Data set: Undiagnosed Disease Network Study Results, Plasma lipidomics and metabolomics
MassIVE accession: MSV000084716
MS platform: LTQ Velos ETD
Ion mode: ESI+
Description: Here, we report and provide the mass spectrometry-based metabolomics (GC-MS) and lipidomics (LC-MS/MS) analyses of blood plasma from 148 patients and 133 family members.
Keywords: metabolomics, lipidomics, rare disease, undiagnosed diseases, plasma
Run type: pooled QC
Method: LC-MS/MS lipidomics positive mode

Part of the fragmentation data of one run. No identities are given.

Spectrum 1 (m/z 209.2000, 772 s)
```
100.033: 7;
115.946: 3;
123.016: 8;
124.123: 4;
135.053: 7;
139.086: 25;
140.085: 2;
149.033: 69;
150.197: 3;
151.186: 3;
153.132: 5;
163.011: 5;
165.078: 6;
166.053: 5;
167.129: 18;
173.069: 14;
182.219: 39;
191.066: 100;
192.183: 5
```

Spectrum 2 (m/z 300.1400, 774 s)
```
98.113: 5;
100.069: 5;
114.017: 8;
120.865: 4;
123.154: 5;
168.028: 3;
169.097: 4;
199.084: 4;
205.189: 4;
211.962: 3;
223.030: 3;
225.943: 5;
233.134: 3;
240.260: 10;
241.168: 9;
252.145: 5;
254.179: 21;
256.106: 9;
258.018: 18;
259.058: 6;
282.291: 67;
283.228: 100
```

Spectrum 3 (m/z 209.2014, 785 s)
```
100.044: 12;
101.080: 4;
110.029: 3;
132.933: 6;
138.007: 3;
139.117: 20;
148.958: 51;
150.982: 6;
152.066: 8;
152.878: 3;
166.955: 59;
167.899: 4;
177.147: 5;
180.960: 11;
182.197: 27;
190.998: 100
```

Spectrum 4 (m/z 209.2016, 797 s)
```
59.085: 5;
100.058: 18;
106.999: 6;
134.957: 6;
137.105: 3;
139.148: 16;
145.060: 3;
147.092: 2;
148.979: 60;
152.998: 3;
166.999: 36;
177.009: 5;
182.220: 36;
189.962: 5;
191.082: 100
```

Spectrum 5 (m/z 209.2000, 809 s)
```
95.119: 4;
110.149: 2;
133.083: 2;
135.133: 10;
138.108: 4;
139.137: 18;
149.071: 69;
150.161: 6;
151.190: 3;
161.143: 3;
162.111: 2;
163.177: 14;
165.132: 5;
167.028: 47;
173.214: 6;
182.177: 37;
182.792: 8;
191.127: 100
```

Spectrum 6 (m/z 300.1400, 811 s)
```
97.025: 3;
109.069: 7;
124.000: 4;
180.901: 10;
186.184: 5;
187.053: 4;
191.121: 6;
207.165: 5;
209.044: 10;
223.173: 4;
224.212: 6;
227.196: 10;
240.191: 8;
240.939: 27;
244.048: 5;
256.086: 4;
258.214: 7;
259.194: 12;
264.241: 5;
265.166: 7;
282.163: 58;
283.149: 100
```

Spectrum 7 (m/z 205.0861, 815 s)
```
135.118: 17;
163.111: 13;
187.112: 13;
205.088: 100
```

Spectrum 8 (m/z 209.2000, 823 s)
```
100.136: 2;
101.020: 7;
109.121: 4;
111.120: 5;
113.080: 6;
135.079: 4;
137.037: 2;
139.019: 10;
149.018: 43;
152.047: 7;
153.132: 8;
163.204: 4;
166.181: 10;
167.032: 39;
190.055: 3;
191.139: 100;
206.115: 4
```

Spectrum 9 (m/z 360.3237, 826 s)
```
156.083: 19;
178.147: 26;
198.007: 36;
211.208: 20;
224.746: 32;
230.283: 21;
251.087: 22;
260.290: 14;
264.282: 20;
284.089: 12;
289.248: 14;
296.043: 18;
300.035: 34;
301.045: 45;
302.285: 32;
312.126: 10;
316.368: 18;
331.303: 11;
340.190: 9;
342.329: 79;
343.264: 100;
357.203: 28
```

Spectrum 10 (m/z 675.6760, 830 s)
```
125.000: 3;
184.074: 100;
185.077: 29;
186.078: 12
```

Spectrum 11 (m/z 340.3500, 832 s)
```
97.123: 2;
98.116: 2;
111.081: 2;
213.138: 2;
241.262: 4;
269.091: 3;
270.188: 2;
303.324: 3;
304.323: 14;
305.321: 49;
322.344: 26;
323.324: 100
```

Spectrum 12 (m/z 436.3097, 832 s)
```
98.975: 4;
376.289: 100;
394.300: 16;
436.310: 88
```

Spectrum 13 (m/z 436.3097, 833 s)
```
376.272: 100;
377.262: 16;
394.355: 2;
417.396: 2;
418.357: 6;
419.287: 3;
427.726: 3
```

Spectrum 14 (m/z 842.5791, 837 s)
```
413.235: 7;
435.332: 7;
543.122: 8;
544.112: 10;
602.208: 8;
603.176: 9;
659.686: 10;
693.426: 9;
722.481: 12;
744.533: 9;
754.672: 8;
757.322: 46;
779.193: 6;
782.274: 19;
783.423: 33;
797.456: 8;
798.591: 11;
799.270: 8;
823.588: 17;
824.612: 35;
825.564: 12;
842.588: 100
```

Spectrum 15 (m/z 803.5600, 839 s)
```
100.015: 2;
179.890: 2;
184.074: 42;
185.077: 7;
219.175: 100;
220.178: 88;
221.181: 18;
284.028: 2;
286.819: 2;
338.691: 2;
447.241: 3;
481.445: 2;
548.721: 2;
558.886: 2;
629.596: 3;
701.113: 2
```

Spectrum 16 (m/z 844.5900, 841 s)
```
369.088: 16;
463.794: 15;
599.477: 21;
626.395: 38;
682.458: 40;
719.076: 14;
722.886: 15;
731.203: 20;
744.364: 15;
759.357: 100;
760.326: 21;
763.088: 14;
780.495: 22;
784.319: 18;
785.534: 97;
787.400: 18;
788.398: 91;
808.599: 17;
810.482: 37;
825.629: 24;
826.661: 91;
827.513: 33
```

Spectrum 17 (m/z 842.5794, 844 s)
```
193.172: 12;
322.384: 14;
340.197: 47;
343.218: 11;
371.185: 20;
429.217: 14;
437.360: 11;
569.208: 18;
663.449: 17;
702.726: 17;
705.814: 15;
757.645: 74;
758.428: 17;
779.176: 15;
782.425: 100;
783.252: 44;
784.702: 32;
806.626: 12;
807.576: 32;
822.422: 22;
823.612: 20;
824.552: 43
```

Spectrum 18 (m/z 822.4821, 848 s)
```
105.008: 2;
179.864: 1;
184.074: 32;
209.181: 1;
210.176: 1;
301.845: 2;
303.798: 2;
446.906: 1;
458.467: 1;
510.757: 2;
548.267: 4;
604.334: 6;
614.788: 2;
639.494: 4;
665.886: 2;
724.795: 2;
766.441: 15;
822.486: 100
```

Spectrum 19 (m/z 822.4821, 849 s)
```
183.997: 9;
548.229: 11;
577.365: 7;
604.321: 46;
621.172: 7;
635.439: 5;
639.439: 8;
700.980: 7;
704.449: 6;
736.010: 7;
737.311: 16;
738.390: 6;
759.161: 7;
761.222: 8;
762.385: 15;
763.477: 32;
764.510: 12;
766.322: 48;
779.534: 8;
804.442: 100;
805.471: 13;
806.961: 5
```

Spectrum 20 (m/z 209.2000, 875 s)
```
58.949: 3;
81.096: 3;
95.112: 4;
100.136: 22;
110.874: 3;
121.970: 2;
137.006: 8;
139.122: 31;
140.152: 3;
149.042: 63;
151.173: 11;
152.139: 8;
163.100: 7;
167.095: 47;
168.120: 3;
182.206: 21;
191.035: 100;
192.085: 4
```

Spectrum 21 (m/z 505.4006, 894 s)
```
211.082: 5;
281.258: 4;
285.258: 7;
299.212: 5;
351.369: 9;
357.184: 6;
371.278: 5;
405.349: 5;
417.318: 8;
420.353: 4;
420.991: 8;
431.315: 13;
445.385: 10;
446.383: 6;
447.159: 10;
448.947: 4;
469.528: 5;
478.549: 5;
487.330: 50;
488.344: 18;
496.784: 100;
497.424: 30
```

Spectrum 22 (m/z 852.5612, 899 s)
```
184.095: 25;
282.963: 100;
570.527: 57;
592.670: 48;
595.107: 12;
611.640: 10;
689.730: 13;
722.555: 10;
725.290: 19;
768.143: 19;
792.417: 38;
793.348: 17;
809.451: 15;
816.655: 15;
817.489: 21;
822.234: 13;
831.044: 14;
833.677: 13;
834.654: 56;
835.495: 17;
840.215: 10;
852.553: 70
```

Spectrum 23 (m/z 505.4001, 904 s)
```
208.997: 2;
283.129: 2;
345.218: 4;
357.211: 2;
361.077: 2;
393.110: 3;
416.937: 3;
418.024: 4;
419.942: 3;
420.961: 3;
431.341: 8;
432.445: 3;
433.155: 3;
443.401: 4;
447.307: 4;
469.427: 4;
471.196: 2;
486.841: 8;
487.534: 21;
488.342: 5;
496.870: 100;
505.399: 13
```

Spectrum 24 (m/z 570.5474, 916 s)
```
120.956: 3;
123.082: 6;
135.071: 10;
137.006: 6;
149.101: 5;
151.131: 5;
163.139: 4;
207.049: 6;
225.224: 36;
254.220: 18;
271.243: 7;
272.295: 100;
328.314: 12;
329.332: 3;
346.362: 3;
371.268: 22;
496.429: 15;
512.329: 8;
514.567: 5;
527.411: 3;
552.290: 7;
553.356: 24
```

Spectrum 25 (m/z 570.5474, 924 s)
```
121.067: 4;
123.020: 7;
125.110: 2;
135.042: 11;
137.073: 5;
148.990: 6;
151.067: 4;
153.078: 3;
158.082: 3;
163.147: 4;
172.190: 3;
207.227: 3;
225.147: 43;
254.288: 20;
271.289: 7;
272.286: 100;
283.347: 2;
310.346: 3;
328.347: 14;
371.273: 8;
496.530: 12;
553.237: 11
```

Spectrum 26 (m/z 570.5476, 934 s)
```
121.007: 4;
123.060: 5;
134.936: 13;
137.007: 4;
149.009: 8;
151.010: 4;
153.067: 3;
158.050: 4;
162.983: 3;
172.144: 3;
207.144: 5;
225.075: 46;
253.216: 3;
254.192: 21;
271.243: 8;
272.211: 100;
327.342: 2;
328.257: 13;
371.184: 4;
496.441: 15;
514.265: 10;
553.312: 4
```

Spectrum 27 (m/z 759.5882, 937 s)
```
184.005: 96;
185.059: 22;
281.116: 33;
282.116: 30;
503.109: 22;
504.036: 28;
572.168: 16;
574.712: 15;
576.879: 15;
615.380: 19;
618.619: 19;
629.402: 24;
633.336: 21;
674.386: 32;
697.236: 26;
699.447: 17;
700.536: 100;
701.550: 35;
715.447: 17;
727.491: 19;
741.516: 92;
742.698: 32
```

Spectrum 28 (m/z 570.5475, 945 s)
```
120.983: 4;
123.044: 4;
125.072: 3;
134.959: 10;
137.008: 6;
144.068: 2;
149.018: 5;
151.092: 5;
153.061: 3;
158.076: 4;
163.098: 3;
172.085: 3;
207.103: 5;
225.070: 52;
253.217: 3;
254.187: 23;
271.279: 9;
272.201: 100;
328.230: 19;
496.394: 13;
514.388: 4;
553.297: 3
```

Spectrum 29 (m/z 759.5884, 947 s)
```
184.023: 99;
211.149: 17;
280.950: 31;
281.929: 16;
429.050: 19;
502.280: 16;
503.134: 22;
524.305: 21;
525.272: 19;
572.445: 22;
574.374: 37;
619.043: 20;
680.112: 14;
685.238: 17;
697.515: 16;
699.485: 55;
700.357: 36;
701.282: 48;
723.407: 19;
729.647: 23;
741.491: 100;
742.569: 39
```

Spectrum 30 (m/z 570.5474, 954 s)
```
121.043: 6;
122.976: 6;
124.991: 2;
134.959: 11;
136.977: 4;
149.079: 5;
151.101: 5;
153.013: 3;
158.095: 2;
163.071: 3;
172.106: 4;
207.168: 4;
225.089: 54;
253.203: 3;
254.254: 23;
271.232: 8;
272.179: 100;
328.295: 14;
371.188: 2;
496.439: 13;
514.423: 4;
553.318: 2
```

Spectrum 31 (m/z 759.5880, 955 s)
```
183.987: 65;
449.022: 33;
492.475: 25;
502.493: 22;
503.222: 25;
504.093: 20;
524.126: 26;
572.596: 20;
618.623: 80;
619.531: 27;
621.409: 21;
638.414: 18;
640.246: 19;
697.430: 25;
698.600: 24;
699.429: 38;
700.442: 100;
701.448: 99;
729.775: 84;
741.444: 73;
742.054: 16;
742.684: 27
```

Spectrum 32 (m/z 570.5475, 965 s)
```
123.091: 7;
135.081: 11;
137.076: 6;
149.123: 4;
151.130: 6;
158.178: 6;
163.156: 6;
172.134: 4;
225.106: 50;
254.262: 28;
271.332: 5;
272.263: 100;
273.283: 5;
328.346: 20;
371.167: 32;
494.491: 6;
496.473: 11;
511.396: 4;
512.360: 6;
552.473: 13;
553.352: 35;
561.904: 4
```

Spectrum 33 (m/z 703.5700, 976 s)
```
184.003: 100;
185.022: 27;
186.009: 9;
684.465: 6;
685.576: 11
```

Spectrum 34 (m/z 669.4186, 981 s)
```
217.137: 7;
311.291: 10;
469.324: 6;
483.230: 7;
503.477: 12;
529.608: 5;
539.266: 5;
543.420: 6;
544.512: 19;
549.492: 6;
550.599: 7;
581.151: 6;
609.316: 6;
611.314: 100;
613.356: 13;
613.961: 5;
633.635: 11;
638.769: 10;
639.851: 10;
650.618: 21;
651.386: 32;
652.257: 18
```

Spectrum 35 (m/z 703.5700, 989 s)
```
183.974: 100;
185.015: 29;
186.002: 11;
684.519: 4;
685.486: 13
```

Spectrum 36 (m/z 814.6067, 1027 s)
```
104.106: 5;
125.000: 3;
146.982: 50;
184.074: 78;
185.076: 4;
227.743: 3;
282.337: 2;
288.056: 3;
318.156: 2;
365.952: 2;
406.959: 2;
468.340: 3;
494.560: 3;
504.243: 18;
504.744: 4;
513.234: 4;
530.267: 3;
550.318: 3;
609.489: 21;
631.470: 100;
737.385: 3;
755.466: 12
```

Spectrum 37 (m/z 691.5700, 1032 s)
```
183.999: 100;
185.030: 30;
186.087: 12;
672.675: 4;
673.546: 13
```

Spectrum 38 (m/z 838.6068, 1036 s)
```
184.029: 4;
476.306: 4;
478.244: 3;
502.376: 12;
524.225: 7;
526.348: 6;
582.306: 3;
584.257: 3;
653.592: 11;
686.631: 4;
697.674: 5;
698.683: 5;
753.466: 4;
778.499: 19;
779.540: 12;
780.515: 100;
781.359: 4;
806.490: 6;
809.240: 4;
818.576: 5;
820.535: 4;
823.017: 3
```

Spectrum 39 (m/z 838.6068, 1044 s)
```
184.020: 4;
476.344: 5;
500.221: 4;
502.300: 12;
524.296: 4;
528.392: 6;
584.247: 8;
653.429: 10;
685.679: 3;
698.972: 5;
710.266: 4;
735.526: 3;
753.646: 3;
778.441: 21;
779.345: 8;
780.494: 100;
791.811: 3;
797.472: 3;
802.501: 4;
803.523: 3;
820.178: 7;
820.927: 5
```

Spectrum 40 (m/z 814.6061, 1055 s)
```
95.085: 4;
104.107: 7;
124.999: 7;
163.016: 7;
181.026: 7;
184.074: 78;
443.254: 14;
502.329: 100;
503.333: 41;
504.339: 14;
505.347: 7;
524.312: 17;
525.323: 7;
526.329: 16;
527.328: 5;
599.507: 5;
600.507: 5;
623.512: 5;
664.273: 5;
690.261: 4;
753.101: 3;
761.441: 5
```

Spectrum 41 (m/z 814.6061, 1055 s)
```
183.933: 3;
502.237: 17;
503.230: 6;
504.253: 4;
526.264: 2;
629.432: 3;
661.575: 3;
672.515: 6;
673.578: 19;
674.458: 6;
754.389: 2;
756.429: 100
```

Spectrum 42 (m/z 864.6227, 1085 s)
```
520.370: 8;
521.482: 13;
522.453: 12;
538.453: 3;
539.482: 3;
540.434: 3;
684.503: 2;
804.509: 4;
806.432: 100;
846.512: 73
```

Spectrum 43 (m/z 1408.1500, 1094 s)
```
685.461: 3;
686.470: 3;
703.517: 86;
704.466: 100;
705.441: 21;
717.502: 3;
718.506: 4;
886.567: 49;
887.540: 74;
888.504: 18
```

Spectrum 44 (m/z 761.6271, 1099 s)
```
183.993: 57;
462.715: 34;
478.149: 35;
502.176: 20;
503.345: 18;
520.456: 11;
523.286: 12;
526.315: 27;
578.488: 8;
599.367: 33;
609.922: 27;
621.618: 31;
622.462: 23;
633.924: 100;
634.829: 8;
701.874: 11;
702.578: 84;
703.503: 16;
725.715: 9;
731.650: 8;
732.523: 55;
743.602: 26
```

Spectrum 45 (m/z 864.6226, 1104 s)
```
732.529: 7;
733.478: 43;
804.417: 3;
806.410: 100;
846.611: 12
```

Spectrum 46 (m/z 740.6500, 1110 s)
```
184.014: 100;
185.022: 25;
186.048: 8;
520.476: 3;
555.549: 4;
599.505: 7;
710.751: 50;
711.496: 6;
722.606: 12
```

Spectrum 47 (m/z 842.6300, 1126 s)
```
184.059: 4;
659.540: 9;
714.507: 4;
782.514: 2;
783.472: 53;
784.547: 100;
791.204: 3;
804.620: 38;
805.600: 7;
810.577: 3;
813.565: 3;
824.477: 3
```

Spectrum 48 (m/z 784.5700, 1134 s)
```
184.028: 100;
185.023: 17;
186.086: 6;
600.532: 2;
723.541: 2;
724.521: 11;
725.497: 2
```

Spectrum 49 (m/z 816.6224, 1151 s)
```
183.992: 100;
385.302: 4;
502.331: 27;
503.363: 14;
504.307: 45;
505.313: 23;
506.367: 5;
515.759: 9;
526.318: 25;
527.295: 10;
528.399: 7;
550.353: 14;
601.549: 5;
663.734: 10;
674.783: 93;
675.493: 61;
676.537: 6;
687.857: 5;
757.620: 6;
758.521: 54;
784.476: 27;
799.497: 10
```

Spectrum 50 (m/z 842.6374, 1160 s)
```
184.082: 3;
385.220: 3;
526.224: 5;
527.284: 3;
659.455: 3;
701.327: 3;
702.135: 3;
775.339: 4;
776.807: 3;
782.879: 9;
783.505: 40;
784.552: 100;
810.492: 23
```

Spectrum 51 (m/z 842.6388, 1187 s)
```
184.052: 7;
387.326: 3;
464.395: 4;
490.339: 2;
502.299: 2;
504.367: 4;
526.272: 4;
528.332: 9;
701.146: 16;
723.271: 3;
782.542: 12;
783.498: 55;
784.559: 100;
788.760: 3;
799.559: 3;
806.473: 3;
810.562: 15;
811.541: 2;
813.226: 4;
818.561: 3;
824.609: 3;
833.372: 4
```

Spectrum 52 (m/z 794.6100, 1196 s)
```
183.971: 100;
184.975: 3;
611.418: 14;
734.587: 5;
735.410: 56
```

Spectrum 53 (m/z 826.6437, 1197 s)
```
184.012: 33;
307.223: 8;
462.316: 13;
463.253: 8;
464.388: 20;
465.839: 7;
490.455: 8;
586.432: 6;
661.422: 7;
741.654: 8;
766.771: 21;
767.488: 100;
768.582: 75;
780.556: 10;
781.711: 13;
794.650: 18;
795.802: 19;
796.606: 19;
797.282: 12;
806.653: 14;
807.781: 9;
808.649: 26
```

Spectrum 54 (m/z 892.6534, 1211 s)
```
490.285: 21;
491.289: 4;
611.594: 8;
760.861: 2;
761.599: 6;
832.863: 8;
833.526: 32;
834.529: 100;
874.697: 3
```

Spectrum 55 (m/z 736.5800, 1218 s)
```
183.999: 100;
185.041: 26;
186.021: 10
```

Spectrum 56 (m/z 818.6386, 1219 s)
```
183.965: 28;
478.424: 4;
480.415: 2;
505.386: 4;
506.321: 2;
676.532: 2;
677.476: 3;
690.263: 6;
759.448: 26;
760.506: 100;
786.428: 9;
788.562: 2
```

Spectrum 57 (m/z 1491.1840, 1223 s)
```
713.497: 3;
731.479: 57;
745.529: 3;
760.471: 81;
774.481: 8;
943.471: 100
```

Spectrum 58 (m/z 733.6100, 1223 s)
```
184.074: 100;
185.077: 26;
186.078: 11
```

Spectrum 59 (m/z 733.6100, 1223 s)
```
184.006: 100;
185.007: 31;
185.979: 11;
715.530: 17
```

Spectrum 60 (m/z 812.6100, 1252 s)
```
183.994: 100;
185.019: 11;
751.513: 2;
752.461: 11;
753.441: 2
```

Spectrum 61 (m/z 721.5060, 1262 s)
```
184.103: 80;
185.102: 24;
265.264: 14;
279.278: 18;
280.273: 69;
314.136: 12;
537.740: 20;
567.463: 20;
575.618: 14;
578.613: 32;
579.646: 15;
580.623: 91;
597.619: 100;
617.607: 16;
634.707: 24;
646.326: 15;
661.669: 27;
663.397: 81;
671.708: 14;
702.621: 21;
703.624: 75;
704.607: 36
```

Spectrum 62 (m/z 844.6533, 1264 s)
```
183.981: 5;
385.280: 3;
526.242: 3;
703.533: 2;
785.297: 12;
786.506: 100;
812.379: 11
```

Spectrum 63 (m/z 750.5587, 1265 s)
```
95.085: 5;
125.000: 3;
129.055: 3;
133.101: 3;
146.982: 96;
184.074: 94;
185.077: 20;
186.078: 5;
359.259: 6;
361.274: 10;
364.263: 4;
387.289: 16;
390.277: 5;
439.205: 5;
495.266: 69;
551.329: 100;
603.536: 9;
604.539: 27;
607.392: 63;
625.517: 13;
626.521: 31;
663.455: 14
```
